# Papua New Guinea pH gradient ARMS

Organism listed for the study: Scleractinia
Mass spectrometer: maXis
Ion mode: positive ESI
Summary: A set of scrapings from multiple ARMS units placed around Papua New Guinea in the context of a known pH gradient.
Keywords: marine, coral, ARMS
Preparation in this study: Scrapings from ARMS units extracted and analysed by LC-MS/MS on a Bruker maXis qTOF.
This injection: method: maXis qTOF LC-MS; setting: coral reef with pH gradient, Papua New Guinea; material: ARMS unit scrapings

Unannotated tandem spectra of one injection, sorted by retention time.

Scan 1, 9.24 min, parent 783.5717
620.5324 4
514.9227 5
511.8991 7
446.8900 5
443.9297 5
415.2680 10
414.2710 19
413.2673 52
410.2834 4
396.3151 5
395.3061 7
394.3662 5
394.3039 33
394.1715 4
393.2964 100
375.9285 4
365.1789 5
353.2673 4
310.9209 5
294.9331 4
226.9481 16
184.0808 4

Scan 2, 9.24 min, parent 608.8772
606.4739 15
541.2654 13
505.3730 20
475.1300 20
446.9218 12
445.8663 12
413.2574 13
378.9234 18
336.9203 15
335.9745 16
294.9229 14
268.9645 12
265.9582 17
254.8713 20
239.0810 18
237.1073 17
226.9510 20
203.0700 12
200.9527 100
158.9641 16
135.0009 13
117.0542 13

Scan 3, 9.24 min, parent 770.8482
669.7842 14
667.8542 19
620.8299 15
567.8609 16
498.9185 20
431.9037 15
430.9153 49
413.2599 14
409.1531 16
401.2212 15
383.1829 17
381.3047 15
379.2544 23
362.9251 57
359.1570 15
295.9388 15
294.9424 32
229.9543 16
228.9492 18
226.9486 100
200.9494 17
158.9613 25

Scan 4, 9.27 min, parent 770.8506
683.1692 12
582.9168 11
499.9263 11
498.9079 22
447.8853 12
434.8989 12
431.9211 11
430.9128 17
413.2644 20
407.3473 10
399.2182 9
369.2746 11
365.8673 10
362.9229 62
310.9171 11
303.2378 12
296.8740 10
294.9323 46
226.9532 100
151.1385 15
150.1281 24
129.9843 12

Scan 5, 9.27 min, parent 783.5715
683.2473 15
645.3094 15
644.3037 18
581.1883 16
514.8826 32
415.2256 18
414.2676 31
413.3097 22
413.2618 32
394.2996 28
393.2950 100
379.9054 18
378.9096 20
336.9397 16
310.9320 20
268.9349 15
242.9375 21
239.9533 20
227.9485 17
158.9688 17
129.9888 35
106.9514 15

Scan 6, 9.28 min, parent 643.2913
643.2977 100
641.6115 8
641.3746 6
584.8282 7
562.3510 6
522.8008 7
479.8630 6
423.2139 7
410.3146 5
379.2865 6
378.9143 6
376.1728 6
371.1716 7
369.2225 6
306.8941 6
268.9327 8
265.9612 7
255.1041 8
226.9541 10
203.1018 9
200.9487 6
158.9644 8

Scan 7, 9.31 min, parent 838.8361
814.8953 16
771.5771 23
637.2751 21
567.8871 14
564.7903 14
563.8542 13
541.2505 16
499.9059 17
499.7766 13
498.9024 22
451.2768 19
431.9254 35
430.9155 100
364.9376 13
362.9283 60
336.9365 15
294.9431 30
226.9523 95
219.1103 13
217.1013 16
158.9622 14
60.8969 18

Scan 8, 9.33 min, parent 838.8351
836.5295 12
769.5230 12
702.7679 12
666.8617 12
635.7901 12
634.9824 15
568.8761 14
566.8873 27
540.8909 11
498.8911 27
482.3278 11
433.9077 16
432.4763 12
430.9128 100
394.8682 14
363.9285 27
362.9213 97
353.0914 16
300.8962 11
294.9414 28
291.8242 13
226.9504 63

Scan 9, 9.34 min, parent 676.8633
673.3891 12
643.9000 14
642.4263 15
408.2759 14
406.8548 20
404.9110 19
394.2950 12
393.2941 17
379.9095 15
338.9357 11
337.9216 12
336.9277 58
319.2009 12
303.0647 14
270.9788 14
268.9383 13
268.8633 14
265.9603 13
227.9517 15
226.9496 44
200.9502 100
158.9690 12

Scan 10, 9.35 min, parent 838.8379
836.5222 17
835.5381 18
818.7509 16
794.1838 16
702.8566 37
634.9411 15
634.8766 32
566.8885 59
524.8159 16
499.9017 21
498.9027 28
479.3549 17
431.9311 18
430.9133 100
404.9042 15
365.1325 20
363.9355 19
362.9250 18
336.9302 19
244.9296 20
226.9509 84
158.9685 15

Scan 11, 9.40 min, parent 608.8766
605.5585 12
511.3145 12
509.4307 12
493.6622 13
446.9685 17
446.9223 11
405.2300 10
404.9268 14
379.9178 13
378.9370 15
375.9135 11
337.8635 13
336.9290 35
326.8954 12
310.9353 12
268.9400 12
265.9574 23
239.9661 12
226.9485 25
200.9527 100
158.9598 31
135.0034 11

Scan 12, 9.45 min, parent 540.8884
539.3221 10
538.5843 9
538.5468 11
538.3112 11
461.2597 10
420.8575 9
407.2873 10
316.9825 12
293.2743 12
283.2225 14
281.1331 12
265.9635 11
242.9407 18
235.0553 11
226.9565 15
200.9509 100
197.9663 12
191.0168 12
177.8590 16
158.9633 55
132.9898 11
129.9871 14

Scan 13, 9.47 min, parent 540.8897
539.3036 7
538.4444 5
500.4093 9
487.8280 6
428.2339 6
392.2421 7
366.9108 6
337.9321 8
336.9290 13
294.1266 7
265.9729 9
254.1406 6
226.9579 7
202.9647 11
201.9622 12
200.9509 100
179.9751 8
160.9647 8
158.9656 9
139.0658 8
129.9910 7
73.0798 8

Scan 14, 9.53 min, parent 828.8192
765.4364 17
691.2916 20
624.8415 23
556.8857 20
490.8965 18
489.8890 19
488.8933 16
472.9280 19
430.9935 23
404.9043 18
354.8957 17
353.9164 38
349.2644 19
337.9320 20
336.9210 46
322.0834 20
288.9343 18
284.9059 18
226.9515 100
209.0631 21
200.9465 33
175.0565 20

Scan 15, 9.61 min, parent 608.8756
546.4517 18
519.2391 16
515.8842 15
472.9951 14
472.8971 15
447.9249 19
446.9103 19
430.9275 23
404.9147 70
379.9154 15
378.9028 14
338.9404 15
336.9282 100
279.1885 18
270.9763 14
268.9261 15
265.9618 41
239.1533 14
226.9486 25
200.9532 85
158.9618 15
90.9763 21

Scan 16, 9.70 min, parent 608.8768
606.3657 10
541.3769 12
514.8958 11
443.0550 10
428.9184 16
404.9146 56
402.9650 11
366.9151 12
362.9260 11
340.2853 15
338.9467 13
336.9264 97
332.9244 12
294.9330 12
270.9856 10
268.9415 11
265.9612 20
239.0848 10
226.9556 34
200.9497 100
173.0168 11
158.9613 13

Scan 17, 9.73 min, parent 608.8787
606.8789 8
606.3985 8
576.3704 10
519.5717 8
448.9126 9
362.9312 12
336.9245 23
308.1578 8
283.2820 9
266.9666 8
265.9642 13
254.9086 8
232.8963 8
228.9587 8
226.9525 13
221.1457 8
200.9506 100
189.0711 12
175.0352 9
158.9648 17
132.9825 9
129.9889 9

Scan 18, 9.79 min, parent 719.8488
717.9215 13
447.9063 12
424.6752 11
404.9248 16
404.8808 11
379.9200 28
378.9110 24
362.9319 31
353.1773 11
338.1776 14
310.9219 12
306.9051 15
306.2499 12
294.9256 12
244.9174 11
243.9410 40
242.9282 11
227.9576 13
226.9508 100
200.9525 24
191.0057 11
107.9684 13

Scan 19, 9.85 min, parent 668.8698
634.8848 21
566.8900 34
540.9193 20
531.3846 18
488.8712 17
456.8552 23
447.8942 19
432.9467 20
430.9187 56
401.9232 18
399.2146 19
395.0859 22
393.3078 18
379.9174 20
362.9266 100
362.3360 17
294.9390 17
228.9625 17
226.9511 94
197.0770 24
158.9648 23
150.1298 20

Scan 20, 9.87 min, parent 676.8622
608.8666 15
583.8940 13
540.8938 31
515.8725 13
511.2227 13
498.8986 16
472.9023 45
469.9208 20
446.9712 13
430.9207 25
405.9099 13
404.9180 67
401.9368 14
375.9392 16
337.9282 13
336.9300 100
270.9749 13
265.9605 18
226.9470 46
218.1081 14
202.9475 16
200.9527 50

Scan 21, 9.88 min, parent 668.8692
635.8239 28
634.8833 25
599.8643 26
598.8362 21
498.9476 24
458.8427 24
446.8798 27
431.9275 22
430.9201 58
404.9202 22
362.9257 41
352.8908 20
345.9396 21
336.2218 21
327.9206 24
312.9447 23
301.1477 30
296.0374 22
260.9110 22
249.1649 21
226.9494 100
158.9610 22

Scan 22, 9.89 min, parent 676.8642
472.9220 14
446.9045 15
430.9129 13
411.1898 14
404.9235 22
382.8957 13
379.9184 28
378.9164 14
362.9254 17
354.2453 16
337.9358 17
336.9269 50
300.8937 15
268.9424 12
265.9588 17
243.9506 12
242.9228 16
239.9696 12
226.9476 40
200.9525 100
158.9653 18
90.9820 16

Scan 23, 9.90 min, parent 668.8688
665.2715 14
634.8623 22
608.8746 13
567.9020 13
566.8965 20
498.9052 13
464.8903 13
447.9375 13
432.9561 13
430.9122 37
399.2475 15
396.9087 14
362.9280 42
336.9319 13
307.1817 16
303.9047 16
294.9458 16
279.1220 13
249.1568 14
227.9524 27
226.9511 100
174.9230 23

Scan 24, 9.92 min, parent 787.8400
785.5764 17
785.4850 20
735.8537 17
653.3905 24
498.9033 19
472.9119 18
455.3263 18
447.9001 25
446.9013 22
430.9138 28
401.9482 22
381.9266 19
379.9223 17
362.9232 31
313.9647 20
311.9157 19
310.9327 30
291.2030 19
249.1599 19
226.9533 100
226.8660 19
200.9495 18

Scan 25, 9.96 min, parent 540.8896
539.3281 7
493.2022 9
488.2073 11
475.3256 7
371.2129 8
336.9239 10
294.9333 11
281.2935 10
268.9549 8
265.9530 9
255.1194 7
243.9719 10
230.9242 8
226.9523 22
218.9119 6
216.1381 8
201.9514 8
200.9507 100
197.9897 11
197.9796 16
158.9607 17
130.9939 7

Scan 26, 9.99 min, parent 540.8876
538.5840 6
538.2977 8
502.3889 6
497.2766 9
474.4104 8
400.8627 7
375.9248 8
336.9184 10
311.3141 7
270.9822 9
265.9629 8
263.1249 8
242.9346 7
226.9534 13
202.9623 11
200.9508 100
198.9910 8
158.9636 11
135.0102 8
129.9884 18
107.9685 9
90.9790 7

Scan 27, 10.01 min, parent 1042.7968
839.8881 14
838.8696 19
770.8661 26
702.8659 38
636.9092 19
634.8748 64
567.8835 14
566.8991 51
540.8905 16
498.9816 15
498.8958 38
462.4014 15
447.8887 13
432.9090 15
430.9117 24
362.9257 39
265.9633 17
255.9365 13
227.9592 17
226.9505 100
174.9403 17
158.9691 21

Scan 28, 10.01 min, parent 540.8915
538.6203 11
502.3749 16
499.2662 13
496.0385 14
457.3866 12
383.0578 10
356.2358 11
336.9363 13
311.9250 12
310.9287 12
294.9328 17
285.1313 14
265.9517 14
255.1126 12
243.9458 19
242.9219 13
226.9501 56
201.9680 21
200.9501 100
170.1543 12
158.9640 18
132.9867 15

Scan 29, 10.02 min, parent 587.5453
587.5499 100
584.9077 11
546.8220 11
538.9390 11
473.9157 10
430.9319 13
404.9218 13
387.0020 12
385.1524 10
381.1982 10
362.9203 10
336.9346 11
270.9665 12
265.9504 14
249.1495 11
247.9792 10
243.9404 10
227.0090 15
226.9502 24
200.9572 22
183.9726 11
158.9662 12

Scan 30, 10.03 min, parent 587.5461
587.5490 100
552.4552 10
541.2255 8
540.8783 9
518.7990 8
472.9304 8
469.8965 8
434.8877 8
430.9191 17
404.9340 9
339.0355 10
319.2265 10
301.2216 9
294.9380 20
291.2268 11
265.9544 13
244.9150 9
243.9474 8
226.9496 22
200.9488 11
177.0164 9
158.9667 15

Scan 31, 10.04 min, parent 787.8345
754.4779 15
608.8958 16
540.8804 17
515.8974 19
499.9038 20
446.9034 24
430.9174 29
408.9648 19
379.9246 15
362.9230 28
312.9849 17
311.9189 16
310.9672 15
294.9406 17
243.9395 21
227.9462 16
226.9498 100
200.9524 17
174.9373 19
158.9642 39
130.9940 19
108.9511 15

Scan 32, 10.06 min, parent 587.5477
587.5498 100
585.8731 15
554.8768 8
543.8869 10
519.2665 9
415.1462 9
381.3027 8
362.9351 11
336.9296 21
266.9618 10
265.9774 11
253.0959 9
244.9713 10
227.9569 11
226.9513 25
200.9452 21
197.9698 10
179.0640 10
178.9841 12
159.9721 8
158.9603 14
135.0013 9

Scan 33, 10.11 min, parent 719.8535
717.9424 12
690.8734 13
541.8936 12
514.9016 12
469.9232 12
463.0690 11
461.2379 12
430.9219 19
385.2030 12
378.9165 30
362.9281 13
336.9259 12
313.0577 12
311.9333 12
310.9190 21
294.9353 13
243.9391 12
242.9249 28
227.9574 11
226.9509 100
205.1624 15
158.9601 22

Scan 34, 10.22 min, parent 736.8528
734.6537 17
702.8732 36
674.5449 17
655.2400 21
645.0606 17
635.8890 18
634.8757 17
616.8430 18
599.8671 26
566.8881 17
498.8998 29
466.9137 17
462.8672 18
447.9309 21
430.9149 69
362.9227 79
336.9239 26
294.9377 22
226.9507 100
162.0571 18
159.9662 17
158.9647 18

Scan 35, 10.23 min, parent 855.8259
812.8333 26
736.8022 15
723.8407 16
666.8294 17
514.8906 22
498.8927 19
489.8781 14
481.0731 16
448.9044 16
446.8981 23
434.8650 15
430.9115 100
429.2514 15
401.9580 14
380.9257 15
378.9002 15
362.9245 30
333.9558 16
265.9684 16
242.9216 15
227.9512 17
226.9516 30

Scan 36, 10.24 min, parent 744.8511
742.6853 15
702.8819 13
609.2589 14
472.8931 13
469.9314 13
466.0708 12
454.1607 12
447.9031 16
404.9120 13
401.9360 23
379.9394 15
379.9122 12
362.9302 20
337.9279 15
336.9232 100
294.9396 13
271.9748 13
268.9669 13
268.9277 12
226.9519 47
200.9517 83
158.9633 20

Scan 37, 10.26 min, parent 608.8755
593.4876 9
577.3903 9
576.3864 8
543.1752 8
514.8932 8
491.4487 8
430.9198 8
336.9272 25
336.8359 10
318.8810 8
298.9214 8
297.9794 8
271.1099 9
268.9394 7
266.9707 11
265.9662 11
243.9354 8
226.9519 14
200.9510 100
158.9615 12
149.1317 12
132.9852 8

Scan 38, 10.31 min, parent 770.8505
651.5060 5
634.8755 5
566.8843 8
545.4997 6
498.9150 8
472.8837 5
466.3283 5
431.9277 9
430.9172 56
394.8861 5
363.9348 5
363.0124 5
362.9296 56
361.1489 5
295.0748 4
294.9408 28
228.9590 5
227.9596 12
226.9514 100
218.9217 5
164.0099 6
158.9633 12

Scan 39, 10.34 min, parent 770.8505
705.3784 4
702.8614 4
634.9218 5
633.5706 4
554.9139 4
505.8619 4
500.9546 4
499.9128 7
498.8986 4
432.9128 9
431.9148 7
430.9144 28
398.3054 5
363.9247 14
362.9299 60
353.9230 5
294.9331 12
263.1286 5
228.9562 7
227.9551 10
226.9509 100
218.1326 4

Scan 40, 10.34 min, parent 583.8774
581.5068 11
581.3101 12
378.9220 13
364.1802 11
312.3022 15
311.9260 14
270.9663 13
266.9713 25
265.9678 11
244.9805 11
243.9369 19
243.0158 14
242.9254 12
229.9427 17
226.9524 100
200.9523 21
175.9540 14
174.9387 10
159.9670 12
158.9636 33
107.9668 16
106.9599 13

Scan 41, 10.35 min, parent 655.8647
652.4086 13
623.3132 14
608.9065 20
541.9203 18
498.9052 13
472.9092 28
454.2268 12
430.9102 16
404.9118 13
401.9440 16
392.1846 12
385.9117 12
362.9299 14
336.9463 13
327.9185 14
298.9221 17
259.0991 16
242.9198 13
237.0771 12
227.9613 13
226.9541 100
158.9656 22

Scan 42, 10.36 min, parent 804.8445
801.5718 17
777.8834 19
770.8317 15
707.4147 15
702.8608 32
647.5581 15
639.8530 16
600.9012 14
597.9630 14
566.8862 49
515.9026 14
498.8972 24
462.8616 14
430.9085 35
378.9268 13
362.9264 24
326.8897 15
294.9370 17
265.9622 13
245.1842 15
242.9301 15
226.9468 100

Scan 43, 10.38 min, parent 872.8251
702.8511 11
694.8582 12
566.8815 23
531.5436 13
498.8925 22
489.8870 11
448.9342 12
432.9044 11
431.9088 11
430.9604 11
430.9078 23
422.8803 11
379.9091 13
363.9436 11
362.9179 16
356.9837 11
327.9104 12
291.7462 11
268.9386 12
259.9195 14
226.9499 100
200.9500 16

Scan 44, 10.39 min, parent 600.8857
599.3179 15
598.3196 13
498.9497 18
498.9027 22
431.9194 24
430.9083 69
397.2282 13
395.0536 13
364.9217 17
362.9215 30
337.1500 15
327.9536 13
326.8985 13
311.1349 13
294.9417 25
284.9267 17
266.9677 13
260.9344 13
243.9409 13
226.9497 100
216.9173 15
158.9606 15

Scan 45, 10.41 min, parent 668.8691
666.9700 14
567.8851 15
566.9891 18
566.8915 34
502.9071 15
453.9383 14
432.9103 16
430.9171 32
429.9876 13
426.1911 18
363.9134 15
362.9258 46
336.9266 14
331.1487 16
308.9705 17
265.9575 17
259.9141 13
242.9265 16
227.9631 17
226.9480 100
200.9502 16
158.9637 40

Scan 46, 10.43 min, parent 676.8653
583.8790 17
582.8926 17
430.9167 42
405.9022 17
404.9117 71
403.9346 16
402.9432 17
401.9373 27
393.2814 19
338.3958 17
337.9123 16
336.9246 100
334.9632 17
333.9514 20
302.2047 18
268.9407 18
242.9272 17
227.9657 17
226.9491 46
174.9401 22
158.9882 15
129.9860 16

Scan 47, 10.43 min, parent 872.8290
838.8453 14
770.8718 25
702.8653 20
676.8972 14
669.8685 14
666.8227 15
635.8825 21
566.8839 21
557.8674 15
498.8939 30
463.8900 16
446.8995 22
432.9321 14
430.9701 20
430.9120 24
367.9358 15
362.9245 43
350.1454 19
294.9248 14
226.9493 100
158.9628 16
107.9514 19

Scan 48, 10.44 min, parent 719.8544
716.5221 15
676.8817 13
670.8373 13
448.9076 14
447.9082 18
401.9451 24
383.0914 21
379.9221 30
378.9076 15
336.9293 13
310.9284 14
309.9866 16
288.1829 14
271.9776 18
265.9526 13
260.9393 15
243.9401 13
242.9141 19
226.9500 100
200.9517 18
158.9626 41
157.0918 15

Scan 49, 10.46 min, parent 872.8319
809.8831 19
668.8537 13
598.8457 26
597.8802 15
566.8987 38
500.3851 13
498.9087 13
462.8487 15
447.9296 20
431.9076 13
430.9061 30
362.9226 33
337.9234 19
310.9121 12
294.9404 12
265.9606 12
251.0494 12
227.9535 15
226.9870 16
226.9483 100
158.9598 27
135.0048 13

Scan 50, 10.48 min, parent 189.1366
189.1363 21
187.1190 12
174.1092 10
161.1130 12
160.1149 12
159.0935 13
150.1704 4
150.1241 15
149.1206 45
146.0747 10
135.1019 15
134.0962 100
133.0831 11

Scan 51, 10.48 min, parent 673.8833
671.6359 14
472.9002 20
469.9057 14
455.1186 17
447.9022 20
439.8705 14
430.9050 14
420.9042 17
404.9236 18
366.0749 14
362.9352 19
341.8897 16
336.9250 31
294.9407 16
268.9393 36
266.9562 15
265.9626 85
226.9473 68
200.9502 100
197.9715 16
158.9603 44
129.9868 27

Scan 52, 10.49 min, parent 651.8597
649.4584 12
649.0477 14
585.5163 14
564.8359 17
430.9006 13
404.9148 14
376.9573 14
336.9223 15
294.9358 18
279.1130 17
243.9400 28
228.9521 13
227.9534 14
226.9504 100
217.9194 14
200.9536 25
196.9836 16
175.9522 25
175.0347 16
174.9531 17
158.9618 21
129.9814 16

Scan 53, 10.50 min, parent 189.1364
189.1377 12
176.1399 12
175.1165 10
174.1106 13
173.1024 9
172.1088 13
166.7956 7
160.1144 11
159.0911 14
158.0836 5
156.0732 16
150.1218 15
149.1178 63
146.0893 13
135.0974 11
134.0940 100

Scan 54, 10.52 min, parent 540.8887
538.3726 11
463.4565 10
413.2669 12
336.9229 9
289.8946 10
282.3139 12
277.1645 14
268.9334 11
266.0139 13
265.9539 12
244.9690 12
226.9489 40
221.9745 10
200.9527 100
198.9520 8
194.0893 13
177.0097 10
158.9657 13
134.9977 9
132.9844 11
129.9834 13
109.0624 14

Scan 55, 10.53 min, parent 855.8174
851.7138 18
744.8498 18
624.8319 18
617.4932 20
582.8591 17
514.8781 18
498.9088 28
469.9209 19
451.2122 20
447.9031 34
446.8869 17
432.9149 16
430.9157 53
403.0226 19
394.8816 23
362.9208 42
294.9347 27
269.9919 16
226.9486 100
200.9544 19
190.1557 18
162.9978 20

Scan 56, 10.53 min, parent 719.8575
655.0745 15
604.8636 15
537.8648 16
472.8909 18
446.9026 16
404.9266 27
399.2240 14
378.9123 21
362.9306 32
337.9342 16
336.9690 13
328.8786 16
314.1840 14
310.9275 14
294.8629 14
265.9626 14
242.9269 37
227.9473 16
226.9488 100
200.9542 27
159.9681 13
158.9609 20

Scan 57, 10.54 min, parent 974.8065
838.8321 13
770.8620 24
770.4983 13
706.8289 13
704.8620 13
702.8641 32
635.8738 19
634.8698 44
566.8943 85
565.2726 13
502.3426 15
498.9012 75
488.8803 12
431.9079 24
430.9121 100
428.9131 16
363.9352 14
362.9202 43
356.9001 12
294.9341 35
226.9509 70
63.0898 16

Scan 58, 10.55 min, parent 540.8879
538.2866 10
405.0039 11
387.2479 12
324.8211 12
319.1644 14
317.2119 12
312.9339 10
290.0514 13
270.9747 11
265.9530 13
227.1974 9
226.9500 42
201.9591 17
200.9902 10
200.9516 100
197.9813 14
179.1907 11
159.9661 12
158.9609 28
134.9985 11
132.9871 15
129.9869 22

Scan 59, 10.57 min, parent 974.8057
907.2620 15
814.7375 13
788.7884 14
770.8952 14
770.8533 16
706.2441 14
634.8740 43
567.8880 14
566.8919 98
499.9114 17
498.9083 44
447.8901 15
431.9131 27
431.0357 13
430.9165 100
401.9512 15
364.9319 13
362.9259 76
265.9572 27
227.9576 15
226.9508 97
158.9651 14

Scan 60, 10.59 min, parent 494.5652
494.5614 100
465.3932 19
464.3821 10
305.2643 12
305.2365 10
304.3156 13
298.2074 11
292.9429 13
284.2374 12
261.2420 10
245.1785 11
226.9488 10
219.1938 12
201.1623 11
178.0921 11
175.1511 11
173.1289 11
165.1626 12
161.1291 14
158.9617 12
121.0931 10
107.0932 10

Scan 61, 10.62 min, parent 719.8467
717.5854 17
566.8771 19
531.8502 24
497.2653 20
420.9415 20
382.0950 24
378.9251 31
363.9333 21
362.9311 30
312.0153 18
311.9274 30
310.9225 20
244.9134 17
243.9372 47
242.9614 20
242.9387 37
242.9174 18
226.9489 100
218.9196 20
216.9130 17
197.9767 30
158.9606 41

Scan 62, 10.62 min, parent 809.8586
781.4739 15
761.8047 19
605.8881 14
583.8616 14
502.8684 15
472.8978 40
469.9347 18
447.9005 16
442.2953 16
433.0399 18
430.9150 26
404.9134 26
402.0131 16
401.9367 39
362.9236 38
336.9234 58
333.9489 17
294.9455 25
265.9593 50
226.9515 100
200.9488 14
103.0177 15

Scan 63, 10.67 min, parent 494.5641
494.5673 100
492.2982 26
478.5240 11
419.2056 12
382.3106 14
375.1956 13
352.9157 15
336.8176 12
307.2330 15
273.2473 10
228.9624 15
226.9490 17
216.9147 11
213.1376 14
180.1756 15
177.0134 10
158.9619 38
123.0369 16
109.9711 17
107.9643 15
84.9666 15
64.9288 15
